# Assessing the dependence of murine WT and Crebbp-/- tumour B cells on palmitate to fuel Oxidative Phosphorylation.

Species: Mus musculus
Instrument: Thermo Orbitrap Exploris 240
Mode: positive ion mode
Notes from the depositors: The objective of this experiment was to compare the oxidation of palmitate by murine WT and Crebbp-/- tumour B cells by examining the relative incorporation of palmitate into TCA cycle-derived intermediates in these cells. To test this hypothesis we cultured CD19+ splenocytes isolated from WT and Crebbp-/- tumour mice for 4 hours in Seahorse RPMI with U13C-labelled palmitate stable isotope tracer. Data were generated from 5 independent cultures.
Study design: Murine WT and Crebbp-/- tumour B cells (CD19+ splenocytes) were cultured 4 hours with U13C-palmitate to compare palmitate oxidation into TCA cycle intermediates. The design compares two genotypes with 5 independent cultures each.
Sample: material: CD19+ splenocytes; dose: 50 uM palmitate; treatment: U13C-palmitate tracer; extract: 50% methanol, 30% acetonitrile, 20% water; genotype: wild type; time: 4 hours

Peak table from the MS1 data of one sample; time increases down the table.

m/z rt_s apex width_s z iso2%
98.071 7 9.4e5 4 - -
103.087 7 9.3e5 4 - -
124.087 7 3.4e5 6 - -
101.071 7 2.5e5 4 - -
99.055 7 8.8e4 69 - -
147.092 11 9.1e5 24 - -
85.076 14 7.3e5 3 - -
98.071 14 5.4e5 4 - -
103.087 14 5.2e5 3 - -
124.087 14 1.8e5 5 - -
212.139 14 4.7e4 7 - -
194.085 16 8.5e5 15 - -
172.072 17 4.9e4 8 - -
339.170 18 5.8e4 7 - -
85.076 21 8.3e5 4 - -
103.087 21 5.0e5 4 - -
124.087 21 4.7e5 4 - -
101.071 21 1.8e5 4 - -
122.071 21 5.4e4 8 - -
194.085 25 9.3e5 11 - -
212.139 25 4.1e4 12 - -
85.076 27 2.5e5 4 - -
98.071 27 2.3e5 6 - -
103.087 27 1.9e5 4 - -
124.087 27 8.9e4 8 - -
100.077 31 8.6e4 8 - -
100.078 33 4.7e4 16 - -
194.085 34 8.5e5 9 - -
147.092 36 9.1e5 40 - -
212.083 38 5.1e4 21 - -
545.146 41 4.7e4 13 - -
212.099 42 5.4e5 4 - -
98.071 42 4.7e5 4 - -
101.071 42 3.1e5 4 - -
124.087 42 1.6e5 5 - -
87.055 42 7.9e4 5 - -
140.082 42 7.0e4 8 - -
413.683 43 4.2e4 46 - -
212.139 43 4.2e4 14 - -
212.090 44 2.2e5 16 - -
215.094 46 1.1e5 42 - -
103.087 48 9.3e5 4 - -
98.071 48 6.0e5 4 - -
124.087 48 2.5e5 6 - -
101.071 48 2.0e5 5 - -
110.071 48 7.9e4 5 - -
194.085 49 8.4e5 10 - -
182.190 49 6.9e5 8 - -
172.097 49 4.1e4 44 - -
186.124 50 3.6e5 16 - -
339.170 50 8.2e4 5 - -
182.190 57 6.8e5 8 - -
213.101 57 9.0e4 16 - -
550.709 60 1.2e5 43 - -
658.249 60 4.6e4 28 - -
85.076 63 8.3e5 4 - -
182.190 63 6.1e5 16 1 -
103.087 63 5.3e5 4 - -
98.071 63 4.7e5 5 - -
124.087 63 1.9e5 4 - -
445.667 65 8.9e4 58 - -
237.196 67 9.1e4 28 - -
383.205 68 9.7e4 65 - -
342.202 68 9.3e4 5 - -
416.239 68 4.1e4 7 - -
212.102 69 3.6e5 10 - -
212.101 70 3.6e5 11 - -
280.121 70 2.5e5 6 - -
339.289 70 1.6e5 6 - -
213.101 70 1.1e5 6 - -
506.206 70 9.7e4 6 - -
262.144 70 9.4e4 6 - -
394.189 70 9.2e4 7 - -
858.526 70 9.0e4 5 - -
421.200 70 8.4e4 5 - -
766.560 71 7.8e5 6 1 -
792.575 71 4.0e5 4 1 -
212.089 71 2.8e5 21 - -
782.612 71 1.9e5 6 - -
860.544 71 1.7e5 7 - -
864.575 71 1.6e5 6 1 -
337.274 71 1.6e5 5 - -
862.560 71 1.3e5 6 1 -
764.544 71 1.2e5 7 - -
422.185 71 1.1e5 7 - -
577.519 71 1.1e5 6 - -
859.532 71 1.1e5 6 - -
421.234 71 7.1e4 6 - -
314.179 71 7.0e4 6 - -
840.576 72 9.4e5 7 1 20
808.513 72 6.9e5 9 1 -
887.565 72 3.7e5 7 1 -
810.529 72 3.4e5 8 1 -
880.591 72 2.8e5 8 1 -
834.529 72 2.8e5 8 1 -
92.950 72 2.0e5 7 - -
879.579 72 1.4e5 6 - -
90.283 72 1.3e5 5 - -
87.616 72 1.1e5 6 - -
93.061 72 1.1e5 5 - -
